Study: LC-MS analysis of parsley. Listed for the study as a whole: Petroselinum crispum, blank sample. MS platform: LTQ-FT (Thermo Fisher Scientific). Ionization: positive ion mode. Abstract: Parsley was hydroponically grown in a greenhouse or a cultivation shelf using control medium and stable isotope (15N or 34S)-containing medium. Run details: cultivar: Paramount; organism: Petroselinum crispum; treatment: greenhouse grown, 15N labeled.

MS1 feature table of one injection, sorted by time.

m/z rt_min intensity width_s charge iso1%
649.401 47.62 5.0e4 14 1 24
342.231 47.62 4.1e4 12 2 36
476.289 47.62 3.5e4 16 1 16
183.086 47.62 3.2e4 14 - -
906.361 47.64 2.9e4 8 - -
931.440 47.64 2.3e4 23 1 44
581.628 47.67 3.3e4 12 - -
526.236 47.67 2.9e4 17 - -
650.052 47.67 2.7e4 14 - -
613.939 47.67 2.4e4 10 - -
399.165 47.73 8.7e4 16 1 20
865.221 47.73 7.6e4 11 1 39
828.464 47.73 4.8e4 16 1 47
581.640 47.73 4.2e4 11 - -
1083.265 47.73 3.9e4 17 1 53
526.248 47.73 3.9e4 7 - -
650.065 47.73 3.3e4 13 - -
681.271 47.73 3.0e4 19 1 45
613.952 47.73 2.9e4 5 - -
480.488 47.73 2.8e4 5 - -
690.694 47.73 2.7e4 16 - -
736.739 47.73 2.4e4 13 - -
552.559 47.73 2.4e4 5 - -
592.373 47.76 9.3e4 15 1 22
737.231 47.76 8.9e4 13 1 40
833.346 47.76 3.5e4 13 1 35
183.086 47.76 3.2e4 24 - -
592.355 47.76 3.0e4 19 - -
567.342 47.79 3.1e4 15 1 20
542.224 47.79 2.6e4 7 1 28
636.382 47.82 6.2e4 15 1 23
490.192 47.82 5.2e4 26 - -
432.187 47.82 4.8e4 21 - -
569.297 47.82 3.8e4 15 1 23
526.213 47.82 3.7e4 13 - -
339.092 47.82 2.8e4 10 - -
681.168 47.86 1.2e5 12 1 32
464.250 47.86 6.0e4 17 1 32
507.187 47.86 4.1e4 16 1 28
682.290 47.86 3.3e4 16 - -
